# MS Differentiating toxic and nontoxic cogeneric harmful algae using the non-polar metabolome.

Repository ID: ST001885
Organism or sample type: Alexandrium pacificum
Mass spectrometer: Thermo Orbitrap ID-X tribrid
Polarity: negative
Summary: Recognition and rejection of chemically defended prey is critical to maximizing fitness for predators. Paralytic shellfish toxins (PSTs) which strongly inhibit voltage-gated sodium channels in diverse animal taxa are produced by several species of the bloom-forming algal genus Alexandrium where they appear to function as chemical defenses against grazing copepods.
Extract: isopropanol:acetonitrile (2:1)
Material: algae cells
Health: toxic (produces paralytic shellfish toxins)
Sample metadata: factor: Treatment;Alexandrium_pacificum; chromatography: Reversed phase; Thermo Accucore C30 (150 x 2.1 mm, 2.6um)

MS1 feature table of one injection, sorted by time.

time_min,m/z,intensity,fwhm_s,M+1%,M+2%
5.08,649.460,1.8e5,2,-,-
5.08,773.467,1.7e5,5,-,-
5.08,793.598,1.5e5,6,-,-
5.08,1325.974,1.4e5,3,88,107
5.09,635.598,8.5e5,6,46,15
5.09,771.484,5.5e5,6,41,12
5.09,681.531,4.9e5,4,42,-
5.09,716.524,2.9e5,7,34,-
5.09,677.584,2.4e5,6,41,-
5.09,675.630,2.2e5,7,42,-
5.09,767.579,1.7e5,6,49,-
5.09,1274.986,1.6e5,3,-,-
5.09,988.710,1.5e5,7,67,-
5.10,605.588,7.4e5,5,36,6
5.10,993.647,1.7e5,16,78,40
5.10,801.565,9.3e5,5,44,13
5.10,1005.683,5.1e5,4,68,29
5.10,818.592,2.7e5,6,59,-
5.10,770.487,1.6e5,7,-,-
5.11,1173.292,3.4e5,5,88,80
5.11,698.540,2.3e5,5,49,-
5.11,651.521,2.1e5,4,53,-
5.11,703.599,2.0e5,4,42,-
5.11,607.603,1.8e5,6,42,-
5.12,639.484,7.1e5,6,41,-
5.12,972.715,1.7e5,8,-,-
5.12,981.524,1.5e5,5,79,-
5.12,685.505,1.4e5,5,-,-
5.13,789.625,3.8e5,7,49,19
5.13,728.516,2.8e5,5,-,-
5.14,729.512,9.5e5,5,51,12
5.14,844.608,3.0e5,5,55,-
5.15,779.652,5.6e5,6,55,17
5.16,299.099,3.7e5,28,-,-
5.17,728.475,2.8e5,3,40,-
5.17,811.552,2.4e5,6,68,-
5.18,805.668,9.2e5,5,51,17
5.18,774.465,4.4e5,4,47,-
5.18,855.559,2.6e5,4,66,-
5.18,345.104,2.3e5,17,-,-
5.18,1080.698,1.5e5,5,57,-
5.19,653.480,5.9e5,4,47,-
5.19,652.484,1.6e5,4,-,-
5.20,686.503,6.6e5,7,39,-
5.20,831.572,2.0e5,3,-,-
5.21,627.464,5.7e5,4,41,-
5.21,749.534,3.9e5,5,42,-
5.21,1227.670,3.7e5,6,84,29
5.21,853.554,2.0e5,4,60,-
5.21,1436.166,1.8e5,4,113,47
5.21,613.331,1.4e5,5,69,-
5.22,785.566,8.5e5,5,45,12
5.22,753.555,3.0e5,3,40,-
5.22,649.513,1.6e5,6,-,-
5.22,487.020,1.4e5,3,-,-
5.22,584.525,4.5e5,6,35,-
5.22,695.503,3.2e5,4,41,-
5.22,705.579,1.5e5,6,-,-
5.23,642.531,9.0e5,5,46,10
5.23,577.520,2.9e5,13,42,-
5.23,511.485,1.8e5,5,47,-
5.24,1253.974,6.8e5,4,81,34
5.24,719.656,5.0e5,19,51,-
5.24,1066.655,4.2e5,4,59,25
5.24,571.497,2.7e5,4,45,36
5.24,791.641,2.1e5,6,-,-
5.24,844.571,2.0e5,5,58,-
5.24,800.553,1.8e5,4,-,-
5.24,741.579,1.8e5,6,49,-
5.24,845.630,1.6e5,6,67,-
5.24,706.644,1.5e5,10,-,-
5.24,699.568,1.5e5,5,57,-
5.24,971.678,1.4e5,4,-,-
5.25,653.499,2.9e5,2,42,-
5.25,731.594,2.6e5,4,58,-
5.25,509.495,2.5e5,8,-,-
5.25,537.490,2.1e5,22,-,-
5.25,777.698,2.0e5,27,-,-
5.25,746.487,1.8e5,6,-,-
5.25,1278.977,1.5e5,3,-,-
5.26,747.484,4.9e5,7,41,14
5.26,667.515,4.0e5,3,-,-
5.26,855.636,2.9e5,4,64,-
5.26,1225.981,2.8e5,4,89,42
5.26,625.460,2.3e5,4,-,-
5.26,255.233,2.2e5,3,-,-
5.26,248.961,1.9e5,3,-,-
5.26,1252.977,1.6e5,6,-,-
5.26,565.520,1.6e5,5,42,-
5.26,983.540,1.4e5,5,-,-
5.27,1279.973,4.0e5,4,85,42
5.27,858.548,3.1e5,5,50,-
5.27,507.479,2.6e5,6,48,-
5.27,706.563,2.3e5,4,42,-
5.27,563.504,2.2e5,5,40,-
5.27,1626.112,1.4e5,3,-,-
5.27,767.594,1.4e5,3,67,-
5.28,622.541,3.1e5,4,51,-
5.28,653.500,2.8e5,2,-,-
5.28,1490.057,1.9e5,4,97,94
5.28,685.537,1.9e5,5,-,-
5.29,736.535,9.5e5,4,44,12
5.29,658.518,8.9e5,4,31,27
5.29,782.525,7.7e5,6,61,-
5.29,923.641,1.5e5,4,-,-
5.30,1577.078,5.2e5,4,128,103
5.30,628.552,3.6e5,6,37,-
5.30,1699.091,2.8e5,4,121,76
5.30,828.575,1.5e5,5,-,-
5.31,1544.021,8.6e5,4,124,74
5.31,793.570,1.4e5,6,-,-
5.32,1021.516,8.7e5,5,76,26
5.32,943.501,3.0e5,5,84,56
5.32,1132.825,3.0e5,4,66,-
5.32,1570.037,3.0e5,3,120,74
5.33,705.512,8.9e5,4,42,13
5.33,1725.108,4.8e5,3,138,100
5.33,704.515,2.0e5,4,-,-
5.33,1067.507,1.4e5,3,-,-
5.34,801.565,3.9e5,4,63,-
5.34,664.309,2.9e5,3,32,-
5.34,805.668,2.4e5,4,-,-
5.34,1696.082,1.5e5,3,72,96
5.34,884.564,4.9e5,6,56,21
5.34,606.591,2.5e5,9,-,-
5.34,598.497,1.9e5,4,-,-
5.34,173.436,1.6e5,7,-,-
5.35,1479.042,2.4e5,3,106,63
5.35,722.503,1.7e5,3,-,-
5.35,771.593,1.6e5,4,65,-
5.35,831.559,1.4e5,4,72,-
5.36,759.615,1.6e5,4,49,-
5.36,844.607,1.6e5,3,-,-
5.36,805.729,1.5e5,4,-,-
5.36,692.664,1.5e5,5,-,-
5.37,787.552,5.0e5,4,61,14
5.37,605.587,4.5e5,19,-,-
5.37,905.652,4.3e5,5,68,19
5.37,1354.005,4.0e5,6,85,46
5.37,781.563,2.5e5,7,50,-
5.37,676.513,2.3e5,4,46,-
5.37,560.481,2.3e5,6,41,32
5.37,798.503,2.2e5,6,-,-
5.37,684.487,1.9e5,4,-,-
5.37,173.435,1.7e5,13,-,-
5.37,614.517,1.7e5,3,41,-
5.37,817.599,1.5e5,3,46,-
5.37,819.615,1.4e5,3,43,-
5.38,900.657,9.0e5,5,65,22
5.38,800.626,8.0e5,6,46,-
5.38,775.558,4.1e5,5,49,-
5.38,780.728,2.5e5,7,-,-
5.38,948.681,1.4e5,12,-,-
5.39,667.515,5.3e5,4,47,-
5.40,797.499,4.6e5,6,-,-
5.40,1121.934,4.5e5,4,69,36
5.40,635.598,3.4e5,16,-,-
5.40,1380.004,2.2e5,4,122,53
5.40,694.524,2.0e5,4,57,-
5.40,507.443,1.9e5,6,49,-
5.40,845.630,1.6e5,4,-,-
5.41,779.725,4.2e5,7,-,-
5.41,1610.031,3.9e5,4,123,83
5.41,255.233,3.7e5,4,-,-
5.41,799.482,3.5e5,7,69,-
5.41,527.433,1.5e5,5,-,-
5.41,811.594,1.4e5,6,63,-
5.42,675.476,7.3e5,7,50,38
5.42,691.515,2.9e5,7,51,-
5.42,693.531,1.6e5,6,55,73
5.42,991.506,1.4e5,6,91,-
5.43,972.524,7.8e5,4,50,10
5.43,869.561,4.0e5,6,57,-
5.43,743.583,2.5e5,6,65,-
5.43,797.630,1.4e5,5,-,-
5.44,1352.028,5.1e5,5,91,53
5.44,1007.865,3.7e5,4,61,22
5.44,897.662,2.6e5,8,52,-
5.44,947.678,2.3e5,12,-,-
5.44,509.459,2.1e5,4,38,-
5.44,1636.045,1.7e5,4,134,63
5.44,791.545,1.7e5,5,46,29
5.44,709.574,1.4e5,6,-,-
5.44,1148.953,1.4e5,4,-,-
5.45,983.539,7.4e5,7,71,21
5.45,1291.884,6.0e5,4,111,55
5.46,691.599,7.1e5,6,46,16
5.46,701.492,7.3e5,5,54,30
5.46,952.547,4.0e5,11,67,21
5.46,467.284,3.8e5,5,27,-
5.46,1163.381,2.0e5,4,48,-
5.46,579.535,1.8e5,8,-,-
5.46,844.571,1.6e5,7,54,-
5.47,1289.905,9.9e5,4,95,50
5.47,367.358,4.2e5,6,31,-
5.47,900.621,3.4e5,4,60,-
5.47,735.589,2.8e5,4,59,-
5.47,1634.067,2.1e5,4,109,57
5.47,858.595,2.1e5,4,45,-
5.47,787.609,1.8e5,4,-,-
5.47,767.583,1.5e5,4,74,-
5.48,1378.043,5.0e5,4,121,-
5.48,1033.881,4.6e5,4,66,27
5.48,717.615,4.6e5,6,65,-
5.48,523.511,2.1e5,22,42,-
5.48,1380.021,1.6e5,6,92,-
5.48,537.526,1.6e5,6,-,-
5.48,887.626,1.4e5,4,61,-
5.49,951.513,9.7e5,4,74,-
5.49,825.498,3.8e5,7,51,23
5.49,577.520,3.1e5,9,43,-
5.49,761.605,3.0e5,4,34,-
5.49,707.656,2.8e5,8,49,-
5.49,1274.877,1.7e5,3,-,-
5.50,521.495,2.3e5,13,50,-
5.50,1504.091,2.0e5,4,100,61
5.51,827.539,7.2e5,5,64,29
5.51,248.961,3.1e5,4,-,-
5.51,1406.037,2.2e5,4,79,40
5.51,1630.137,1.6e5,3,123,64
5.52,880.578,3.1e5,4,-,-
5.52,823.515,2.0e5,6,53,-
5.52,997.693,1.8e5,5,-,-
5.53,951.545,2.8e5,5,-,-
5.53,858.548,1.4e5,4,-,-
5.53,821.630,1.4e5,9,-,-
5.54,595.542,1.9e5,6,58,-
5.56,884.564,6.8e5,5,52,14
5.56,694.563,5.7e5,6,45,-
5.58,719.594,5.1e5,5,43,13
5.58,799.582,3.1e5,4,50,15
5.58,645.495,1.6e5,5,67,-
5.59,789.565,7.1e5,6,40,-
5.59,970.545,5.9e5,4,42,-
5.59,697.468,4.7e5,4,33,-
5.59,757.562,2.5e5,5,59,22
5.59,173.435,1.5e5,11,-,-
5.60,953.529,6.6e5,4,77,17
5.60,1153.942,6.2e5,4,81,33
5.60,691.500,5.3e5,5,40,-
5.60,1179.942,2.8e5,3,76,31
5.60,1152.946,1.9e5,3,-,-
5.61,745.610,5.3e5,4,52,24
5.61,787.594,3.5e5,4,46,-
5.61,585.473,3.2e5,4,-,-
5.61,745.599,2.5e5,4,60,-
5.61,677.572,1.4e5,4,68,-
5.62,981.524,1.7e5,4,53,-
5.63,610.541,2.4e5,3,35,-
5.63,1089.668,1.5e5,6,-,-
5.63,1205.957,1.4e5,3,75,-
5.64,535.474,3.8e5,6,46,-
5.64,674.503,2.5e5,4,41,-
5.65,1860.380,3.2e5,4,128,82
5.65,942.660,3.1e5,7,52,24
5.65,805.620,2.8e5,5,74,-
5.65,1179.959,2.8e5,4,81,-
5.65,591.535,2.4e5,9,41,-
5.65,881.652,2.2e5,6,60,-
5.65,733.672,2.2e5,10,-,-
5.65,997.693,2.0e5,6,76,44
5.66,611.489,5.0e5,5,42,-
5.66,1015.976,2.2e5,5,67,-
5.66,735.686,1.6e5,4,-,-
5.66,528.511,1.5e5,5,-,-
5.67,1205.974,2.9e5,4,78,34
5.67,733.610,2.2e5,5,56,-
5.67,551.506,1.6e5,10,-,-
5.67,1353.831,1.4e5,6,96,-
5.68,759.626,3.1e5,4,64,-
5.68,1231.973,2.0e5,4,66,-
5.68,681.531,1.7e5,9,58,-
5.68,841.656,1.6e5,9,75,-
5.68,892.661,1.4e5,6,-,-
5.69,1021.679,7.2e5,7,42,-
5.69,691.661,3.1e5,9,58,-
5.69,691.552,2.8e5,4,51,-
5.69,721.672,2.8e5,7,46,-
5.69,847.646,2.7e5,4,54,-
5.69,705.676,2.6e5,4,42,-
5.69,1088.664,1.5e5,8,-,-
5.69,565.520,1.5e5,11,-,-
5.70,745.578,5.1e5,4,51,-
5.70,708.578,4.2e5,4,33,-
5.70,593.487,3.9e5,4,40,-
5.70,691.599,3.4e5,5,36,-
5.70,737.536,2.9e5,4,47,-
5.70,703.661,2.7e5,6,46,-
5.70,781.543,2.3e5,5,61,-
5.70,747.687,2.0e5,6,51,-
5.70,750.550,1.9e5,9,-,-
5.70,735.687,1.9e5,3,52,-
5.70,891.657,1.4e5,7,-,-
5.70,833.724,1.4e5,8,-,-
5.70,751.584,6.8e5,4,53,14
5.70,515.472,6.5e5,4,34,35
5.70,807.578,5.7e5,4,45,16
5.70,595.542,3.5e5,4,41,-
5.70,1247.311,2.5e5,4,105,80
5.70,1032.018,2.2e5,4,73,-
5.70,547.399,1.7e5,3,-,-
5.70,727.508,1.7e5,4,-,-
5.71,663.629,9.2e5,4,44,12
5.71,639.477,3.8e5,4,37,-
5.71,542.492,1.6e5,5,-,-
5.71,869.628,1.4e5,5,57,-
5.72,893.508,6.2e5,4,86,20
5.72,705.512,2.7e5,6,47,-
5.72,565.405,2.6e5,4,-,-
5.72,564.408,1.4e5,4,-,-
5.73,767.571,5.2e5,3,42,24
5.73,731.528,4.7e5,6,43,-
5.73,248.961,2.4e5,5,-,-
5.73,1490.058,1.8e5,3,127,76
5.73,1716.142,1.6e5,5,-,-
5.73,591.404,1.6e5,4,42,-
5.73,1626.062,1.5e5,4,115,71
5.73,794.590,1.4e5,4,-,-
5.74,845.588,4.3e5,5,65,-
5.74,891.578,3.9e5,4,68,22
5.75,974.514,3.4e5,5,46,-
5.75,173.436,1.8e5,9,-,-
5.75,723.484,1.5e5,6,-,-
5.76,1717.147,2.0e5,4,80,-
5.77,848.348,6.9e5,4,38,-
5.77,1119.515,2.0e5,5,62,-
5.77,1672.914,2.0e5,4,122,59
5.77,691.500,1.9e5,7,42,-
5.78,1097.517,7.4e5,4,109,38
5.78,973.512,4.6e5,5,-,-
5.78,799.515,1.7e5,4,76,-
5.79,705.579,9.6e5,5,46,11
5.81,1670.137,1.4e5,4,126,75
5.81,716.536,1.4e5,5,-,-
5.81,678.529,5.2e5,4,36,12
5.81,724.519,5.0e5,4,40,-
5.81,600.512,2.3e5,5,62,31
5.81,1549.083,2.0e5,4,103,77
5.81,778.561,1.9e5,6,49,-
5.82,988.710,2.8e5,5,52,22
5.82,799.582,2.6e5,6,45,-
5.84,749.605,6.5e5,6,47,-
5.84,749.499,5.0e5,4,41,-
5.84,715.532,3.0e5,4,-,-
5.84,789.565,2.5e5,6,49,-
5.85,804.576,7.1e5,6,45,15
5.85,776.624,2.3e5,6,-,-
5.85,796.540,1.5e5,3,47,-
5.85,750.550,1.5e5,6,51,-
5.87,551.517,3.9e5,6,44,-
5.87,821.630,1.7e5,5,34,-
5.88,680.515,8.4e5,6,-,-
5.88,1018.530,7.9e5,4,74,20
5.88,775.621,5.3e5,5,-,-
5.88,1258.005,3.7e5,4,96,37
5.89,672.534,2.7e5,4,35,34
5.89,627.476,1.8e5,4,57,22
5.90,637.505,3.0e5,4,47,-
5.91,777.600,6.7e5,4,61,11
5.91,767.571,2.0e5,4,78,34
5.91,907.667,1.5e5,4,56,-
5.92,159.975,3.9e5,7,-,-
5.92,699.568,2.7e5,4,46,-
5.92,708.578,2.2e5,5,50,-
5.92,156.981,1.4e5,7,-,-
5.93,830.592,8.9e5,4,46,14
5.93,707.527,4.4e5,4,46,-
5.94,1033.666,1.5e5,4,63,-
5.94,709.562,3.2e5,6,57,-
5.94,1382.750,2.9e5,5,78,34
5.94,1346.750,2.1e5,4,98,-
5.94,591.535,1.7e5,11,44,-
5.95,909.503,8.8e5,4,64,22
5.95,986.707,2.2e5,4,65,-
5.99,355.019,1.5e5,26,-,-
6.00,1255.702,4.5e5,5,66,35
6.00,677.645,2.3e5,6,-,-
6.01,817.657,5.2e5,6,55,-
6.01,679.552,1.7e5,6,46,-
6.02,633.619,9.2e5,16,47,-
6.02,731.528,2.0e5,5,41,-
6.03,663.629,4.6e5,25,-,-
6.03,667.515,4.5e5,6,50,-
6.03,647.634,2.3e5,5,-,-
6.03,721.672,2.3e5,20,47,-
6.03,843.672,1.8e5,6,62,-
6.04,995.576,2.4e5,6,93,31
6.05,716.552,3.8e5,6,-,-
6.05,785.536,3.1e5,6,48,-
6.07,749.605,2.4e5,6,51,-
6.08,719.594,9.8e5,5,44,12
6.08,1147.713,4.0e5,5,70,36
6.09,705.677,1.7e5,9,-,-
6.09,905.593,1.6e5,4,74,-
6.09,259.002,1.6e5,34,-,-
6.10,248.961,4.0e5,9,-,-
6.10,664.633,2.8e5,22,-,-
6.10,749.499,2.4e5,8,39,-
6.10,859.603,1.9e5,4,44,-
6.10,692.664,1.5e5,13,-,-
